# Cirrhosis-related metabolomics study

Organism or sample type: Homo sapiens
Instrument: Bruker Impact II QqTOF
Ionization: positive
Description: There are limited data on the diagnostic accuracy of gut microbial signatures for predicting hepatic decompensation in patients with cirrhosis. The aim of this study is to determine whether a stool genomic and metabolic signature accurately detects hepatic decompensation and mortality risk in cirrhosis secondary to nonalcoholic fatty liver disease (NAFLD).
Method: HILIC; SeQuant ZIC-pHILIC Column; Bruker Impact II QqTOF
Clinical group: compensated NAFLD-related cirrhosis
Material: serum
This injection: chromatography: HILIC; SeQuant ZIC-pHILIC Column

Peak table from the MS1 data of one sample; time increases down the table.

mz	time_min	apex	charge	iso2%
897.623	4.04	1.2e3	-	-
814.559	4.04	1.1e3	-	-
780.945	4.04	1.1e3	-	-
814.316	4.04	9.9e2	-	-
745.920	4.04	9.8e2	-	-
912.635	4.04	9.8e2	-	-
901.379	4.04	9.5e2	-	-
232.126	4.04	9.5e2	-	-
895.377	4.04	8.2e2	-	-
883.112	4.04	7.4e2	-	-
234.133	4.09	1.9e3	-	-
739.322	4.09	1.7e3	-	-
736.717	4.09	1.7e3	-	-
742.322	4.09	1.6e3	-	-
281.160	4.09	1.5e3	-	-
782.950	4.09	1.5e3	1	-
786.746	4.09	1.4e3	-	-
826.976	4.09	1.4e3	-	-
747.927	4.09	1.3e3	-	-
698.693	4.09	1.3e3	-	-
736.016	4.09	1.2e3	-	-
868.853	4.09	1.2e3	-	-
709.496	4.09	1.2e3	-	-
818.772	4.09	1.1e3	-	-
800.362	4.09	1.1e3	-	-
843.583	4.09	1.1e3	-	-
826.577	4.09	1.0e3	-	-
680.146	4.09	1.0e3	-	-
818.971	4.09	8.5e2	-	-
821.077	4.09	6.9e2	-	-
133.051	4.14	2.5e3	-	-
311.117	4.14	2.3e3	-	-
748.327	4.14	1.9e3	-	-
759.931	4.14	1.8e3	-	-
774.743	4.14	1.8e3	-	-
760.131	4.14	1.7e3	-	-
719.104	4.14	1.6e3	-	-
809.367	4.14	1.6e3	-	-
756.732	4.14	1.6e3	-	-
750.723	4.14	1.3e3	-	-
722.309	4.14	1.2e3	-	-
812.167	4.14	1.2e3	-	-
748.724	4.14	1.2e3	-	-
743.189	4.14	1.2e3	-	-
742.923	4.14	1.1e3	-	-
829.782	4.14	1.1e3	-	-
739.912	4.14	1.1e3	-	-
853.196	4.14	1.1e3	-	-
718.704	4.14	1.1e3	-	-
887.117	4.14	1.1e3	-	-
858.092	4.14	9.2e2	-	-
756.932	4.19	2.2e3	-	-
198.989	4.19	2.1e3	-	-
230.083	4.19	2.1e3	-	-
759.736	4.19	2.0e3	-	-
786.151	4.19	1.9e3	-	-
768.939	4.19	1.9e3	-	-
791.755	4.19	1.9e3	-	-
797.758	4.19	1.7e3	-	-
789.346	4.19	1.6e3	-	-
757.529	4.19	1.5e3	-	-
713.303	4.19	1.4e3	-	-
689.489	4.19	1.4e3	-	-
765.340	4.19	1.3e3	-	-
663.462	4.19	1.3e3	-	-
722.107	4.19	1.3e3	-	-
838.981	4.19	1.2e3	-	-
753.529	4.19	1.2e3	-	-
736.915	4.19	1.2e3	-	-
876.106	4.19	1.1e3	-	-
463.232	4.19	1.1e3	-	-
694.490	4.19	1.1e3	2	-
919.891	4.19	1.1e3	-	-
847.390	4.19	1.0e3	-	-
692.156	4.19	1.0e3	-	-
721.339	4.19	1.0e3	-	-
782.750	4.19	9.5e2	-	-
908.881	4.19	8.7e2	-	-
835.376	4.19	8.6e2	-	-
901.874	4.19	8.2e2	-	-
800.958	4.24	2.1e3	-	-
765.738	4.24	2.0e3	-	-
803.561	4.24	2.0e3	-	-
777.346	4.24	1.9e3	-	-
789.355	4.24	1.8e3	-	-
809.765	4.24	1.7e3	-	-
733.717	4.24	1.7e3	-	-
788.755	4.24	1.7e3	1	-
780.744	4.24	1.5e3	-	-
786.548	4.24	1.5e3	-	-
958.546	4.24	1.5e3	1	-
821.175	4.24	1.4e3	-	-
728.112	4.24	1.3e3	-	-
744.926	4.24	1.2e3	-	-
704.694	4.24	1.2e3	-	-
905.616	4.24	1.1e3	-	-
801.360	4.24	1.0e3	-	-
859.198	4.24	1.0e3	-	-
890.618	4.24	1.0e3	-	-
811.967	4.24	9.9e2	-	-
919.643	4.24	9.1e2	-	-
916.136	4.24	8.9e2	-	-
745.324	4.29	2.0e3	-	-
786.348	4.29	1.9e3	-	-
757.327	4.29	1.6e3	-	-
815.368	4.29	1.6e3	-	-
791.748	4.29	1.4e3	-	-
414.302	4.29	1.3e3	-	-
700.304	4.29	1.2e3	-	-
797.359	4.29	1.2e3	-	-
807.361	4.29	1.1e3	-	-
725.304	4.29	1.1e3	-	-
762.338	4.29	1.1e3	-	-
754.728	4.29	1.0e3	-	-
873.603	4.29	9.9e2	-	-
778.143	4.29	9.5e2	-	-
677.813	4.29	8.8e2	-	-
762.935	4.33	2.2e3	-	-
794.955	4.33	2.2e3	-	-
768.738	4.33	2.2e3	-	-
533.327	4.33	2.1e3	-	-
754.129	4.33	2.1e3	-	-
792.153	4.33	2.0e3	-	-
733.914	4.33	1.9e3	-	-
783.349	4.33	1.9e3	-	-
748.125	4.33	1.9e3	-	-
803.761	4.33	1.9e3	-	-
762.736	4.33	1.8e3	-	-
789.153	4.33	1.7e3	-	-
777.744	4.33	1.7e3	-	-
783.146	4.33	1.7e3	-	-
798.155	4.33	1.7e3	-	-
768.342	4.33	1.7e3	-	-
739.718	4.33	1.6e3	-	-
809.367	4.33	1.6e3	-	-
771.743	4.33	1.5e3	-	-
788.952	4.33	1.5e3	-	-
730.715	4.33	1.5e3	-	-
771.939	4.33	1.5e3	-	-
826.779	4.33	1.4e3	-	-
824.175	4.33	1.4e3	-	-
807.559	4.33	1.4e3	-	-
820.973	4.33	1.4e3	-	-
774.145	4.33	1.3e3	-	-
835.980	4.33	1.3e3	-	-
783.747	4.33	1.3e3	-	-
809.166	4.33	1.3e3	-	-
803.363	4.33	1.2e3	-	-
832.781	4.33	1.1e3	-	-
856.194	4.33	1.1e3	-	-
806.157	4.33	1.1e3	-	-
850.392	4.33	1.1e3	-	-
833.179	4.33	1.1e3	-	-
798.556	4.33	1.1e3	-	-
704.315	4.33	1.1e3	-	-
733.688	4.33	1.0e3	-	-
689.820	4.33	9.9e2	-	-
821.769	4.33	9.7e2	-	-
844.386	4.33	9.4e2	-	-
696.484	4.33	9.4e2	-	-
701.298	4.33	9.4e2	-	-
751.726	4.33	9.1e2	-	-
701.992	4.33	9.1e2	3	-
838.388	4.33	8.6e2	-	-
670.469	4.33	8.6e2	-	-
941.659	4.33	7.8e2	-	-
237.133	4.39	2.4e3	-	-
751.327	4.39	2.4e3	-	-
780.147	4.39	2.2e3	-	-
754.330	4.39	2.1e3	-	-
751.128	4.39	2.0e3	-	-
763.135	4.39	2.0e3	-	-
704.492	4.39	2.0e3	-	-
385.208	4.39	1.9e3	-	-
800.761	4.39	1.9e3	-	-
765.937	4.39	1.9e3	-	-
785.952	4.39	1.9e3	1	-
803.961	4.39	1.8e3	-	-
795.156	4.39	1.8e3	-	-
753.932	4.39	1.8e3	-	-
769.135	4.39	1.8e3	-	-
824.374	4.39	1.7e3	-	-
774.941	4.39	1.7e3	-	-
794.755	4.39	1.7e3	-	-
742.720	4.39	1.7e3	-	-
791.954	4.39	1.7e3	-	-
792.351	4.39	1.7e3	-	-
774.343	4.39	1.7e3	-	-
818.371	4.39	1.6e3	-	-
707.693	4.39	1.6e3	-	-
827.375	4.39	1.6e3	-	-
829.574	4.39	1.6e3	-	-
812.366	4.39	1.5e3	-	-
795.353	4.39	1.4e3	-	-
830.180	4.39	1.4e3	-	-
772.139	4.39	1.3e3	-	-
722.500	4.39	1.3e3	-	-
763.337	4.39	1.2e3	-	-
687.318	4.39	1.2e3	-	-
728.512	4.39	1.2e3	-	-
